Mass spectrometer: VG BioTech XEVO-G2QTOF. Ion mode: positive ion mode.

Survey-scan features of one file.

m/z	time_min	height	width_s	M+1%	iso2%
139.987	7.63	2.4e2	6	-	-
186.978	7.63	1.6e2	1	-	-
91.503	7.63	1.5e2	2	-	-
188.956	7.63	1.3e2	3	-	-
111.520	7.63	2.2e2	2	-	-
182.983	7.63	1.4e2	2	-	-
182.965	7.64	1.5e2	1	-	-
186.958	7.64	1.5e2	2	-	-
181.157	7.64	1.1e2	2	-	-
195.994	7.64	1.1e2	2	-	-
223.985	7.65	2.0e2	5	-	-
154.990	7.65	1.3e2	2	-	-
148.058	7.66	1.2e2	2	-	-
113.021	7.66	1.2e2	2	-	-
147.929	7.66	1.4e2	1	-	-
156.990	7.67	2.3e2	4	-	-
182.964	7.67	1.5e2	3	-	-
149.931	7.67	1.3e2	2	-	-
153.128	7.67	1.6e2	4	-	-
185.153	7.67	1.6e2	2	-	-
171.152	7.67	1.1e2	2	-	-
131.533	7.68	2.4e2	1	-	-
186.981	7.68	2.2e2	3	-	-
188.959	7.68	1.7e2	1	-	-
213.184	7.68	1.3e2	2	-	-
295.220	7.69	1.3e2	4	-	-
142.122	7.69	1.5e2	3	-	-
158.003	7.69	1.2e2	9	-	-
148.063	7.70	1.2e2	1	-	-
186.956	7.71	1.2e2	4	-	-
186.959	7.71	1.6e2	2	-	-
251.200	7.72	2.2e2	3	-	-
511.203	7.72	1.8e2	2	-	-
141.981	7.72	1.6e2	7	-	-
102.035	7.72	1.5e2	3	-	-
109.518	7.72	1.1e2	2	-	-
511.191	7.73	3.2e2	2	-	-
149.930	7.73	1.2e2	4	-	-
195.992	7.73	1.9e2	2	-	-
148.058	7.73	1.5e2	1	-	-
130.967	7.73	1.4e2	6	-	-
171.148	7.73	1.2e2	1	-	-
199.986	7.73	1.2e2	2	-	-
90.505	7.74	3.0e2	9	-	-
269.211	7.74	2.0e2	1	-	-
223.984	7.74	1.6e2	6	-	-
130.048	7.74	1.6e2	4	-	-
158.005	7.74	1.5e2	1	-	-
188.960	7.74	1.2e2	2	-	-
169.088	7.74	1.6e2	3	-	-
128.952	7.74	1.6e2	4	-	-
199.170	7.75	2.3e2	5	-	-
111.519	7.75	2.1e2	3	-	-
154.989	7.75	1.7e2	1	-	-
295.222	7.75	1.6e2	4	-	-
89.505	7.75	1.3e2	2	-	-
90.510	7.75	1.4e2	5	-	-
142.125	7.75	1.1e2	4	-	-
110.022	7.78	2.4e2	4	-	-
109.522	7.78	1.3e2	3	-	-
91.507	7.78	1.2e2	2	-	-
148.060	7.78	1.3e2	3	-	-
147.931	7.79	1.5e2	6	-	-
451.249	7.79	2.7e2	3	-	-
197.149	7.79	1.3e2	1	-	-
113.016	7.80	2.2e2	3	-	-
167.014	7.80	1.2e2	2	-	-
182.988	7.80	1.2e2	3	-	-
171.149	7.81	1.4e2	3	-	-
186.982	7.81	1.6e2	2	-	-
154.988	7.81	1.5e2	2	-	-
251.205	7.81	1.3e2	3	-	-
213.185	7.81	1.4e2	4	-	-
451.243	7.82	1.9e2	1	-	-
182.968	7.82	1.4e2	2	-	-
199.175	7.82	1.2e2	3	-	-
169.976	7.82	1.2e2	3	-	-
195.995	7.83	1.7e2	5	-	-
130.967	7.83	1.2e2	1	-	-
251.194	7.83	1.3e2	3	-	-
163.040	7.84	1.8e2	3	-	-
131.533	7.84	1.4e2	5	-	-
188.963	7.84	1.4e2	2	-	-
178.992	7.84	1.1e2	2	-	-
186.957	7.85	1.9e2	2	-	-
102.036	7.85	1.2e2	1	-	-
112.518	7.85	2.8e2	1	-	-
188.956	7.85	1.4e2	5	-	-
130.049	7.85	1.3e2	1	-	-
197.154	7.85	1.1e2	4	-	-
186.955	7.86	1.3e2	5	-	-
156.995	7.86	1.3e2	1	-	-
171.142	7.86	1.1e2	2	-	-
181.159	7.86	1.4e2	3	-	-
279.235	7.86	1.4e2	3	-	-
190.955	7.87	1.6e2	4	-	-
318.298	7.87	1.4e2	3	-	-
91.503	7.87	1.7e2	5	-	-
251.204	7.87	1.3e2	1	-	-
140.995	7.87	1.2e2	1	-	-
